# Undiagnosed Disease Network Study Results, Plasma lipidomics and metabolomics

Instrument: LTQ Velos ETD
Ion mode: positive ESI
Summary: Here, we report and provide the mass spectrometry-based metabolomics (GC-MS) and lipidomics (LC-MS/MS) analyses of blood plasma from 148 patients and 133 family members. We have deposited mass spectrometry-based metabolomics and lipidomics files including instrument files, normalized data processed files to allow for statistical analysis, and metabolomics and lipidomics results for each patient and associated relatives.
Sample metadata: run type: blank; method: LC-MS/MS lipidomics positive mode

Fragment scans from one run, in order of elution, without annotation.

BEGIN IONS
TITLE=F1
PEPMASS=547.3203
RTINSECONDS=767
269.2489 7
417.2172 24
419.2343 7
433.3661 10
447.3082 8
459.4386 12
485.4243 10
487.3882 24
489.3506 19
501.3974 8
503.3516 13
511.4718 11
512.3821 12
528.5222 22
529.4164 100
530.3106 71
536.3944 8
538.6065 11
END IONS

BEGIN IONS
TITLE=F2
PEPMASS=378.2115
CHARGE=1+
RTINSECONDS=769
95.1215 9
97.0776 20
99.1002 30
101.0100 15
109.1272 9
111.0700 16
113.0482 17
115.1114 25
123.1567 16
141.1273 12
157.0963 23
248.2479 18
311.2313 8
318.2457 10
342.1226 10
360.2733 50
361.1707 38
378.2059 100
END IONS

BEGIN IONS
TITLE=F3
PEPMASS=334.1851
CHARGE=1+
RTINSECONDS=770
97.0836 23
99.1222 14
101.0493 36
109.1063 17
111.1088 10
113.1064 19
115.0655 16
131.0787 11
137.0453 9
155.0818 9
157.0772 17
166.9953 14
169.1495 20
171.0540 22
257.1458 14
299.1396 16
316.1893 44
317.1236 100
END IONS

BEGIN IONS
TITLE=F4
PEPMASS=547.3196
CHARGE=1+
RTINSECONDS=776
375.2875 8
389.2558 9
415.2798 7
417.2402 30
459.2265 18
471.2948 12
473.3143 8
485.3656 8
487.3034 27
489.3920 22
501.4986 11
503.2928 13
511.4909 16
512.3827 16
528.5958 15
529.4155 100
530.3240 75
538.7335 16
END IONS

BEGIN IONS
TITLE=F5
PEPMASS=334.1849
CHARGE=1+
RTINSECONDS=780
97.0779 35
99.1244 22
109.1316 13
113.0639 14
115.1181 28
123.0558 15
131.0567 9
149.1586 11
155.0888 7
157.1117 15
167.0199 9
169.1225 15
171.1205 16
215.1703 9
274.2031 18
299.2944 10
316.2534 64
317.1658 100
END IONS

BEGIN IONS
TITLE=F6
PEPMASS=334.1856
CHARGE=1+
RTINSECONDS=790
97.1253 29
99.1245 23
101.0833 21
109.1170 15
113.0666 17
115.0561 33
141.1101 10
149.0539 13
157.0762 25
167.2083 17
169.1483 29
171.1898 23
215.1537 17
274.2401 11
298.2599 12
299.1031 14
316.2985 86
317.1548 100
END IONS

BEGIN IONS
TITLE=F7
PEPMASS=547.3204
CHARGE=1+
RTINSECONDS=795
357.4032 6
415.3123 6
417.2455 20
427.2839 8
449.1472 7
459.3612 21
471.2752 9
473.2450 6
485.4624 6
487.2531 30
489.2445 22
501.5089 6
503.3288 10
511.4002 9
512.3552 12
528.6052 18
529.4249 100
530.3672 58
END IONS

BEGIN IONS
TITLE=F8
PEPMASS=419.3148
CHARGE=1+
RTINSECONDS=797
71.1027 7
85.1197 25
127.0849 83
141.1171 6
149.0903 7
261.0832 8
275.0813 100
289.1862 8
293.1584 32
331.2630 5
359.2176 9
361.1963 6
363.1663 8
373.2368 4
383.2482 4
384.1859 4
401.2538 48
402.1705 13
END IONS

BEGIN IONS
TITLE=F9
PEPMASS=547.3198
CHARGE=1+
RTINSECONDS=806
359.1624 8
373.0356 7
415.2584 6
417.1624 27
459.2490 13
471.4486 6
473.3658 6
487.2083 22
489.2737 17
501.3951 7
503.4078 6
511.5334 11
512.4277 8
528.7523 16
529.4464 100
530.3522 42
538.2294 7
538.9209 6
END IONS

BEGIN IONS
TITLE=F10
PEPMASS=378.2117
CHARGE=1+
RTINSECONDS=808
97.0350 30
99.0101 40
101.1362 26
111.0948 25
113.1148 24
115.0573 44
123.1018 22
137.0562 13
140.9414 28
155.0826 17
157.0891 44
171.1692 13
195.1433 12
248.1539 42
343.1862 25
359.4142 12
360.2710 84
361.2943 100
END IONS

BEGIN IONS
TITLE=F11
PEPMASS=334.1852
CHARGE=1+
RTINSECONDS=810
97.0130 27
99.0500 17
101.0962 29
109.0671 11
111.0671 15
113.1232 22
115.0567 16
141.1361 11
149.1372 15
157.1401 17
167.1663 12
169.1554 24
171.1911 25
215.1862 17
274.2616 16
299.1058 12
316.2468 75
317.1288 100
END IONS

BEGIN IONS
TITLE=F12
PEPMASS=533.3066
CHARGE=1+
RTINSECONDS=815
343.1819 7
403.2766 17
433.2434 11
445.2324 16
457.2566 10
471.4738 7
473.2578 36
475.0125 32
487.3882 12
489.4034 11
497.4496 10
498.2913 14
514.5471 17
515.4178 100
516.2961 44
522.0842 7
524.8521 67
527.4465 7
END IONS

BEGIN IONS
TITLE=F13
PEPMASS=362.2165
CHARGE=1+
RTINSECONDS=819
97.0813 15
99.0866 22
101.0763 8
109.0515 6
111.0631 10
113.0478 17
115.0868 12
123.1381 8
132.1493 5
139.1132 5
141.1254 5
153.1622 6
157.1179 11
295.2397 6
302.3068 9
327.2217 10
344.3982 34
345.1709 100
END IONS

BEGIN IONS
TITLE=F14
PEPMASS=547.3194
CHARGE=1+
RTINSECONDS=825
283.2291 6
285.2292 7
417.2791 29
443.2301 9
459.2241 17
471.3222 13
473.2677 7
485.3402 8
487.2892 27
489.2375 21
501.4305 8
503.3019 18
511.1581 15
512.3326 13
528.7441 21
529.4427 100
530.3258 77
538.7374 7
END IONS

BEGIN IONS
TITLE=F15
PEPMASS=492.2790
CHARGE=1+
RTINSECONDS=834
99.1383 11
113.0824 19
123.0643 15
157.0296 16
248.1755 11
270.2222 48
285.1451 13
362.1090 45
392.4290 12
403.0815 11
415.2183 13
432.2722 46
434.3282 11
447.3807 20
457.3414 43
473.5128 32
474.4296 100
475.2841 77
END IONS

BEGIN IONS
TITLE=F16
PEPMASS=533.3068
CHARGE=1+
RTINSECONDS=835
343.0277 13
347.2861 10
359.1956 11
403.2001 19
445.3601 13
457.3430 7
459.3705 9
473.2723 31
474.1713 8
475.1756 30
487.3648 7
489.1295 10
497.2394 15
498.2314 20
515.3094 100
516.2905 36
521.7678 11
524.9517 64
END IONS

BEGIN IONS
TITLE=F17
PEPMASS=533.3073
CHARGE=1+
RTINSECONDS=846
123.0469 7
343.2719 10
403.3276 18
433.3918 9
445.3196 15
457.2336 12
473.2351 44
475.2293 33
487.4205 10
489.5189 10
497.4858 14
498.3745 16
501.3621 9
514.7066 13
515.4385 100
516.3168 46
521.9371 8
524.8301 90
END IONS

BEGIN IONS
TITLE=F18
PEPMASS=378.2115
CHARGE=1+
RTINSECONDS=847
95.1154 10
97.1122 39
99.1205 54
111.0776 26
113.0642 31
115.0738 46
123.1276 42
125.0582 11
137.1677 10
141.0633 27
157.0903 32
171.1834 16
248.2092 24
318.2398 32
343.1863 23
359.3596 10
360.2470 100
361.2745 95
END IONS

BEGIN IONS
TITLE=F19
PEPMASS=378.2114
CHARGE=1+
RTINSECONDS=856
97.0568 58
99.0514 69
101.1375 32
111.0937 25
113.1144 41
115.0587 58
123.1387 31
127.1687 12
137.1031 19
141.0235 33
157.0511 55
248.1833 57
318.2766 32
342.1521 22
343.1262 27
359.3516 13
360.2855 100
361.1743 98
END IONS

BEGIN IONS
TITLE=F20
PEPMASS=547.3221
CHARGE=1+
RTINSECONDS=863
305.1501 6
341.2113 6
361.2341 9
417.3383 30
431.3705 6
447.3268 7
459.3593 19
471.3630 7
487.2837 22
489.3484 22
501.4116 7
503.2543 13
511.0316 6
512.2213 11
528.6042 18
529.4126 100
530.3542 54
538.5651 16
END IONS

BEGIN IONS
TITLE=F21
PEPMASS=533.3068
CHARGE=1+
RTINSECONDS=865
343.2656 6
363.2901 6
403.2007 23
419.3415 5
433.1454 6
445.3620 15
457.3842 11
459.3939 8
473.2319 31
475.3100 22
487.3367 9
489.5065 9
497.5622 7
498.4193 11
515.3779 100
516.4380 31
524.9539 48
527.6141 7
END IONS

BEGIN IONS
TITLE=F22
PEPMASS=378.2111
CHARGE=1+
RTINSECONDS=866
95.1072 24
99.0770 45
113.0342 30
125.0476 8
139.0579 14
141.1509 19
155.1451 12
159.1577 8
171.1378 8
215.2318 8
248.2154 43
290.2600 12
295.2812 10
301.1618 10
318.1475 15
343.2392 23
360.1547 100
361.2312 76
END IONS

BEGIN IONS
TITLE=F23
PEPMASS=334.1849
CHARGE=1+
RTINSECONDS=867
97.1268 27
99.1293 20
101.0621 25
109.0609 14
111.1363 13
113.1258 24
115.1182 22
123.1533 10
148.9954 27
157.1574 18
167.1267 19
169.1699 18
171.1584 23
274.1455 16
299.2274 13
315.7140 13
316.3567 72
317.2346 100
END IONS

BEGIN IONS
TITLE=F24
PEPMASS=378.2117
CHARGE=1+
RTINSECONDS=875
97.0785 40
99.1178 65
101.0924 26
111.0848 30
113.1180 30
115.1562 42
123.0999 23
141.0852 37
155.1503 15
157.1640 36
248.0764 38
318.0711 21
320.1168 14
333.2625 12
343.2186 13
360.3193 100
361.2756 56
363.1963 12
END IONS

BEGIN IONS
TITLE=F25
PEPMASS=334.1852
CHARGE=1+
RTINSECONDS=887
97.0751 33
99.1320 17
101.1267 34
109.1371 14
113.1479 21
115.1077 34
125.1303 10
141.1554 11
149.1012 10
157.0920 17
167.1351 20
169.1382 18
171.1655 24
215.2094 16
274.1686 22
299.3184 17
316.2109 73
317.2697 100
END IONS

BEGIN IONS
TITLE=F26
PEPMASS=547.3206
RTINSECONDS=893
309.2690 6
415.0962 6
417.2934 25
447.2253 7
459.2772 15
471.3149 10
473.3415 10
485.3882 7
487.2860 26
488.4116 6
489.2657 17
501.2929 7
503.3539 8
511.3593 11
512.2603 9
529.2262 100
530.2650 60
538.5690 13
END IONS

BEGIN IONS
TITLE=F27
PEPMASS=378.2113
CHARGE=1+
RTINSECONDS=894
97.0539 33
99.0536 53
101.1248 27
109.1427 16
111.1505 42
113.1054 39
115.0429 63
123.1368 26
141.1727 47
142.1380 16
157.0675 44
231.0096 19
248.1595 32
318.1040 28
343.1773 25
359.3821 18
360.3188 100
361.2071 69
END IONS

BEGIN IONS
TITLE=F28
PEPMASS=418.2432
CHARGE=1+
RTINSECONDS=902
84.9965 9
127.1186 49
149.0014 26
261.0668 9
275.0996 77
289.2906 8
293.1957 19
331.2953 8
359.3257 17
361.2023 11
363.2518 15
373.3162 10
375.4372 6
383.2364 14
384.3082 9
400.6808 10
401.3647 100
402.3145 32
END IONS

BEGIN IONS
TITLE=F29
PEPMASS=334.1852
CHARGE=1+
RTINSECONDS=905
99.0366 24
109.0485 21
111.1344 11
113.1427 27
149.0882 18
157.0588 28
167.0694 13
169.1150 32
171.1618 32
204.2260 12
205.1106 11
215.2209 11
257.1483 13
271.2526 14
274.1284 16
299.1746 17
316.2681 91
317.1464 100
END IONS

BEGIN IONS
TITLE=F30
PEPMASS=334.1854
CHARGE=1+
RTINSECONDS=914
97.0329 38
99.1107 30
101.0885 47
109.0914 17
111.1028 15
113.1457 19
115.0061 25
123.0824 15
149.0823 21
157.0255 33
167.0672 18
169.1404 37
171.0792 35
215.1747 19
274.1289 20
298.2775 12
316.2137 65
317.2297 100
END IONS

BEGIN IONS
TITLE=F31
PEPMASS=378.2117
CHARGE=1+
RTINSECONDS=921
95.1262 19
97.0797 31
99.0331 40
101.1046 14
110.9880 28
115.0172 22
123.0593 28
125.1102 10
141.1440 23
155.1795 11
157.1141 22
231.1250 9
248.1549 25
318.0949 22
342.2603 12
343.1969 14
360.2656 100
361.1315 49
END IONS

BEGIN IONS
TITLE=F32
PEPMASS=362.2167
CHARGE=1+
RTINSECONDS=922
97.1326 16
99.0364 19
101.0261 12
111.0406 14
113.0634 12
115.1452 9
123.1587 7
139.0592 7
141.0796 6
157.1235 13
181.1429 10
215.0377 9
232.1757 7
285.1301 7
299.2719 5
327.2660 13
344.3802 51
345.1406 100
END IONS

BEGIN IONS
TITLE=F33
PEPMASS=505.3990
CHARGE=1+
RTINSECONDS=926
293.2021 3
300.7907 3
375.2466 6
391.4067 4
401.3747 3
405.2570 4
417.3530 8
431.4219 4
444.7489 4
445.3541 9
447.4263 7
459.4071 3
469.3461 6
470.2993 7
487.3262 61
488.3556 23
496.7987 10
505.3918 100
END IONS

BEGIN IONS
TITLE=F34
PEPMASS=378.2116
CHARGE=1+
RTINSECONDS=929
95.1215 12
97.0167 33
99.0964 56
100.9950 21
109.0863 12
111.1288 22
113.0295 37
115.0722 53
123.0384 24
139.1113 16
141.0331 23
155.1309 15
156.9795 35
248.1707 29
318.0948 30
343.1468 21
360.2378 100
361.1437 81
END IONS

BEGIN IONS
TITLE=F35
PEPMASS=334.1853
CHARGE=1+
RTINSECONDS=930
97.1181 21
99.1312 11
109.1411 12
111.0969 10
113.0849 27
115.0934 17
123.0693 15
131.0383 11
157.1122 27
167.1984 14
169.0651 20
171.1862 23
204.0675 16
215.1394 18
274.2183 17
299.1314 16
316.2874 79
317.2069 100
END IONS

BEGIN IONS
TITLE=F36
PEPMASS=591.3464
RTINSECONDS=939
285.1423 8
309.2922 8
401.1901 8
405.1850 14
447.2882 8
460.7675 13
461.4052 23
503.3618 19
517.2191 16
531.4389 45
533.2538 29
545.3666 12
555.3847 13
556.3702 12
572.6852 16
573.4524 100
574.4335 75
582.6984 14
END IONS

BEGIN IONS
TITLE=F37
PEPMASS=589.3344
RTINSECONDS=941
273.1523 11
327.1901 12
343.1418 11
385.1808 13
403.2692 13
443.1271 14
459.2109 49
469.3247 15
489.4207 12
501.4033 20
513.3895 12
529.2353 38
531.3768 25
545.3064 15
554.3006 17
570.5753 11
571.4908 100
572.4235 40
END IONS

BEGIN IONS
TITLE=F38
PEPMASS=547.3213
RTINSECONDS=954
346.3621 7
347.2141 7
359.2493 8
415.4134 9
417.1489 28
459.3327 12
471.3553 8
487.0629 27
488.3295 7
489.3033 15
501.4832 9
503.3616 10
511.3519 13
512.3016 11
528.5676 16
529.4703 100
530.3803 57
538.6575 11
END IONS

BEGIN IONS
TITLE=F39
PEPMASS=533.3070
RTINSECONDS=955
249.2072 5
345.2249 7
375.2364 6
401.2599 9
403.2170 25
433.2029 9
445.3582 16
457.1970 9
459.3456 8
473.1863 20
475.2193 20
489.3233 7
497.5011 11
498.3336 9
515.3931 100
516.3340 34
524.7960 48
525.4493 10
END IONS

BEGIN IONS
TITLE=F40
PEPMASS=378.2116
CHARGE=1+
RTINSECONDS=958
95.1199 28
97.1289 42
99.0390 51
101.1242 15
111.0593 25
113.0191 35
115.1122 36
123.1656 23
137.1430 14
139.1441 14
141.1657 39
142.0813 15
157.0933 45
248.2264 55
318.2862 18
343.2367 25
360.2294 100
361.1963 74
END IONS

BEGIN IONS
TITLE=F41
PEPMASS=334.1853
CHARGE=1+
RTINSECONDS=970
97.0322 22
99.0534 21
101.1376 36
109.1461 12
111.1214 21
113.0858 32
115.0620 26
123.1590 15
149.1262 17
157.1126 16
167.1083 11
169.1400 32
171.1206 26
215.1139 19
274.2705 14
299.2865 11
316.2245 100
317.2339 94
END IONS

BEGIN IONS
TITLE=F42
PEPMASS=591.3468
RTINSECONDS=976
361.2779 6
362.9946 7
391.1481 6
403.1259 9
405.3057 7
447.4127 5
461.3414 27
491.2916 6
503.3502 12
515.2397 9
517.3979 5
531.3600 27
533.2945 25
545.4868 8
547.1354 8
556.3543 12
573.3060 100
574.3649 44
END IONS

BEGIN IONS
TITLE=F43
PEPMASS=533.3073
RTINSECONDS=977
329.0672 10
343.1511 15
347.2954 11
403.2455 25
405.3783 9
445.4001 18
457.3466 11
471.4849 16
473.2398 47
475.2321 38
487.3914 8
489.4934 11
497.4417 14
498.3387 20
514.8010 16
515.4324 100
516.3354 42
524.8829 88
END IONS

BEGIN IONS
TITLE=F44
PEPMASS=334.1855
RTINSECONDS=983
97.0865 61
99.0965 18
101.0962 43
111.1064 16
115.1260 33
123.0656 18
149.1144 25
157.1164 33
167.1003 16
169.1141 25
171.0896 42
187.1286 16
215.1948 25
274.2506 24
298.2800 17
299.1803 19
316.2022 68
317.1824 100
END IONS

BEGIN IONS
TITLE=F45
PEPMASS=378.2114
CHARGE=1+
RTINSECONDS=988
97.0710 38
99.0491 45
101.0597 33
111.1062 14
113.0222 38
115.0344 48
122.9990 27
141.0815 24
142.0721 14
157.0864 41
231.1712 15
248.1056 49
318.1776 26
334.0587 12
343.1603 14
359.3137 22
360.2263 100
361.2424 84
END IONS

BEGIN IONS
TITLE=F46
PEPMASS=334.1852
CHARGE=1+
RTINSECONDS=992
97.0751 38
99.1253 19
101.1413 37
113.0971 26
115.0525 27
123.1033 23
131.1415 14
149.0901 15
157.0807 20
167.0931 23
169.1471 19
171.0707 36
204.1992 14
215.1051 16
274.2789 27
299.2357 19
316.1328 83
317.1545 100
END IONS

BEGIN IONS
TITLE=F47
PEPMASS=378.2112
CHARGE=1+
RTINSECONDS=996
85.1027 16
97.1319 49
99.0282 65
111.0566 26
113.1107 28
115.0377 53
123.1457 26
141.0372 29
155.1708 19
157.0628 50
171.2099 15
248.1070 32
318.1596 17
332.1866 18
342.3369 15
343.3206 21
360.3124 100
361.1787 95
END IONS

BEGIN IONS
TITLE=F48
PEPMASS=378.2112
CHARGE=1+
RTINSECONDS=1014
95.0783 20
97.0881 52
99.1152 60
111.1144 24
113.0458 35
115.0239 41
123.1394 30
142.0932 13
157.1335 33
195.2299 14
231.0994 15
248.1878 36
318.0529 28
332.3889 16
334.4156 10
342.9325 20
360.3122 100
361.1691 61
END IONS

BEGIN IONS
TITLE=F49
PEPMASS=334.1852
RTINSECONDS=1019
97.0518 22
99.0008 19
101.0991 38
109.1100 22
113.1541 26
115.1341 24
123.0984 16
141.1609 15
149.0986 21
157.2062 20
169.1028 27
171.1743 29
204.1570 15
215.1505 17
271.2780 15
299.2114 36
316.3519 100
317.2304 94
END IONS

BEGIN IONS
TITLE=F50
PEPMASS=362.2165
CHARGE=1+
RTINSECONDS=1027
97.1123 12
99.1288 17
101.0553 10
111.1425 10
113.0616 14
115.0837 9
123.1061 7
141.0920 6
157.1315 13
181.1100 5
232.1540 5
302.1390 6
304.1291 4
311.2228 5
326.2320 4
327.1871 8
344.3192 35
345.1642 100
END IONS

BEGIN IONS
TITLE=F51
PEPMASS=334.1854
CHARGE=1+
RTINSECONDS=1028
97.0806 31
99.1302 17
101.1134 32
111.0870 12
113.0634 22
115.1374 11
131.0651 8
141.1348 12
149.0598 13
157.1680 22
167.1540 15
169.1346 26
171.1605 22
215.1356 20
274.2687 12
299.2953 17
316.1645 61
317.1994 100
END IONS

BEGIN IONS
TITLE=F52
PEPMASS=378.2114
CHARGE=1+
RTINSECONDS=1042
95.0706 14
97.1167 46
99.0660 65
101.0650 23
109.1260 13
111.1006 49
113.0869 45
115.1406 34
123.1159 31
137.1732 15
141.1109 30
142.0799 17
157.0726 40
248.1740 36
318.1547 28
342.3419 20
360.3011 100
361.1892 79
END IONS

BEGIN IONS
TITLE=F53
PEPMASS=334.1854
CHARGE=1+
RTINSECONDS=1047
99.0801 14
101.1269 16
109.0876 18
111.1408 16
113.1507 14
115.0559 14
123.0589 17
149.0582 15
157.1904 15
169.1916 18
171.2138 15
215.1171 17
274.1366 23
298.1151 12
299.1396 26
306.2948 17
316.2436 65
317.2229 100
END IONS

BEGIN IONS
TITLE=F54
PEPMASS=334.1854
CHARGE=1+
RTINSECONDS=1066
97.0494 25
101.0388 23
109.1303 10
111.0605 15
113.1416 13
115.1096 17
148.9902 15
157.1061 22
167.1038 9
169.1245 23
171.1003 27
187.1856 10
215.1364 21
292.1564 9
299.0054 29
306.2527 10
316.1566 100
317.1218 99
END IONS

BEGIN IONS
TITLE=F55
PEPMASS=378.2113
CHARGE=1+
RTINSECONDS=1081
99.0413 48
111.1436 31
113.1344 30
115.0843 43
123.0386 22
125.0562 13
139.1369 16
141.0627 29
157.0439 26
171.0795 10
195.2393 10
231.1634 16
248.1013 35
318.1400 22
342.3086 11
343.1986 13
360.2714 100
361.2557 95
END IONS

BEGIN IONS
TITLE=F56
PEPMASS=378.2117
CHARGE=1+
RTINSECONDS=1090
93.0859 13
97.0632 34
99.0503 32
101.0865 24
113.0462 28
115.1229 31
123.1020 21
141.1545 24
157.1449 32
195.2013 10
248.2256 31
318.1986 21
319.1498 9
327.2611 9
343.1698 19
359.3397 16
360.3025 100
361.2503 65
END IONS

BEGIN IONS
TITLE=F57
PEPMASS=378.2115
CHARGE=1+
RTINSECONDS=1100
97.0294 39
99.0453 37
101.1142 25
111.0363 30
113.0083 33
115.1077 32
123.0844 26
139.1625 12
141.0975 28
157.0489 44
159.0726 12
171.1732 12
248.1078 34
318.2582 23
342.3631 20
343.2272 25
360.2192 100
361.2420 99
END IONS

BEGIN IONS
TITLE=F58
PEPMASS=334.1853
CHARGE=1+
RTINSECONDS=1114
97.1115 20
109.1193 16
111.0570 14
123.1594 16
149.0885 20
155.1404 11
157.0883 15
167.0777 26
169.1263 28
171.1936 22
203.9546 12
215.0835 20
274.2567 26
290.2596 12
298.2832 18
299.1456 14
316.2661 100
317.1904 83
END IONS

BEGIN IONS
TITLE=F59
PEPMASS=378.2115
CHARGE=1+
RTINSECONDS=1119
97.0459 41
99.1255 59
101.0666 32
109.1236 14
111.0844 33
113.1043 37
115.0374 41
123.1105 31
137.1250 14
141.1111 31
155.0438 15
157.1107 62
248.1804 43
318.2668 29
343.2078 26
359.3261 17
360.2793 100
361.1517 75
END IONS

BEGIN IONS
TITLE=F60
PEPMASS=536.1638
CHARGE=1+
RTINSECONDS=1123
147.0656 13
149.0448 50
167.0553 7
221.0843 15
223.0634 11
225.0427 4
239.0947 4
281.0507 100
299.0614 73
326.9655 12
341.0176 17
344.9761 18
355.0695 3
359.0282 12
415.0362 52
476.8693 2
503.1069 3
END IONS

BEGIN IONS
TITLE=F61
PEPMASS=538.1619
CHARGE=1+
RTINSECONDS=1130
147.0654 21
149.0448 82
151.0415 24
221.0842 19
281.0505 100
282.0511 43
283.0479 100
299.0612 60
300.0620 27
301.0583 78
304.9037 21
322.9140 18
343.0155 19
346.9729 25
360.8388 22
417.0344 88
419.8517 66
478.8655 57
END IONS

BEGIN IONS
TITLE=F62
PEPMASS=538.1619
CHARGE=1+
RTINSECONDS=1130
281.0215 7
282.0247 4
283.0602 8
479.0284 2
505.0349 35
521.0602 100
521.7354 4
END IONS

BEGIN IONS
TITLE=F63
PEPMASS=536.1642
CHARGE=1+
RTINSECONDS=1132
147.0654 13
149.0447 49
167.0550 7
221.0841 13
223.0634 11
225.0429 3
239.0947 4
281.0505 100
299.0612 72
326.9652 11
341.0174 15
344.9758 16
355.0697 3
359.0279 12
415.0359 53
417.8557 4
476.8690 5
503.1061 3
END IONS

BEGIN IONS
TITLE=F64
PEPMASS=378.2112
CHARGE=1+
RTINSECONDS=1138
97.0458 49
99.1240 56
101.0968 23
111.1277 29
113.0544 24
115.0234 37
123.1010 29
141.1615 34
155.0249 24
157.0844 31
171.0744 13
195.1777 13
248.1807 28
290.2864 13
318.1710 25
343.1210 29
360.1886 94
361.2068 100
END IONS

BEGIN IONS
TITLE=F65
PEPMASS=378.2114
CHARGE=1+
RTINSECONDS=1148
95.0824 13
97.0842 30
99.1345 46
101.0508 16
111.0435 27
113.0453 30
115.0738 31
123.1185 23
125.0588 12
141.0632 18
155.1919 14
157.0607 36
248.1000 22
318.2787 30
343.2039 11
359.3468 15
360.2914 100
361.1907 82
END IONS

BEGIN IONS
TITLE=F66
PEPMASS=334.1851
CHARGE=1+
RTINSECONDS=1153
99.0880 13
101.0646 19
109.1426 32
111.0694 14
115.0803 29
123.1043 19
149.0814 24
157.1449 19
167.1647 23
169.1313 24
171.1333 40
204.0978 12
215.2584 20
271.1946 12
274.2908 19
299.2632 22
316.1888 94
317.1860 100
END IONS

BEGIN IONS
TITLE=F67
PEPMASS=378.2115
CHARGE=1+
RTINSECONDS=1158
95.1171 18
97.1098 32
101.0593 21
111.0748 25
113.0656 29
115.0904 41
123.0674 31
141.0859 26
142.1297 13
155.1697 13
157.1736 37
248.1119 28
318.0620 39
342.2684 14
343.1790 23
359.2886 12
360.2162 73
361.1512 100
END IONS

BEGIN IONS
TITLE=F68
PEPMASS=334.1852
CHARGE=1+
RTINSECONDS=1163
97.0882 16
99.1095 13
101.1266 19
109.1168 9
111.1401 8
113.1163 20
115.0870 22
123.0805 8
155.1081 10
167.1751 9
169.1434 27
171.0242 20
203.1355 7
204.1682 10
215.1991 9
299.1764 13
316.2746 62
317.1834 100
END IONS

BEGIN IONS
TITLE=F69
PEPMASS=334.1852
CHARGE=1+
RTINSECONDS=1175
97.0830 26
99.0974 20
111.0452 20
112.9840 30
115.0482 29
123.1050 23
131.1454 24
149.1062 18
157.1357 22
167.0732 15
169.1877 20
171.1391 29
215.1024 23
274.1550 16
299.1978 19
306.1552 18
316.2078 94
317.2009 100
END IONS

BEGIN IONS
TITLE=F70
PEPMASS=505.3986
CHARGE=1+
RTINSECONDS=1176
265.2603 4
337.2453 5
391.2294 7
405.2227 10
411.4492 5
417.2578 12
429.2926 5
433.2515 4
445.2319 17
446.4396 4
447.2273 15
459.4562 8
461.3233 9
469.3740 17
470.2950 10
487.3416 100
488.2665 30
497.0311 10
END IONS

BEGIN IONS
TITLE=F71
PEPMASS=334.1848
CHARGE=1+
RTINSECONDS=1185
101.1165 30
113.1351 17
115.0734 14
123.1567 15
139.0475 9
149.0647 12
157.1128 27
167.1354 10
169.1643 36
171.0877 30
204.2447 10
215.2494 23
257.1683 9
274.1139 13
292.1280 13
299.1890 26
316.2281 79
317.2493 100
END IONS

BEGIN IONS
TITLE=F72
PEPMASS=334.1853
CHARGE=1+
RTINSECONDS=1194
97.0980 26
99.0742 22
109.1281 17
111.0861 16
113.0721 22
115.1273 17
124.9919 9
149.0524 23
157.1407 12
167.1815 15
169.0900 28
171.1205 27
215.2067 25
274.1648 17
299.2365 15
306.1159 13
316.2628 90
317.1823 100
END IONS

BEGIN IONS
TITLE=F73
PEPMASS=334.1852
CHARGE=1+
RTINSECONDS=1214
97.1330 29
99.0952 23
101.0681 27
109.1043 13
113.1216 20
115.0570 20
139.1673 12
149.1431 13
157.1234 15
169.0488 28
171.1505 27
215.2449 11
274.1573 18
288.1663 11
298.2849 13
299.2099 11
316.2245 97
317.2653 100
END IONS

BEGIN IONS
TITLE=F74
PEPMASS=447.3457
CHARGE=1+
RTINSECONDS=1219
85.1019 33
86.1173 8
99.0929 26
115.0555 5
141.1303 91
142.1111 48
149.0309 8
169.0686 8
289.1517 73
290.1269 100
307.1892 16
308.2015 32
318.1860 11
370.9377 5
413.2339 10
430.2873 15
431.2039 36
447.3510 67
END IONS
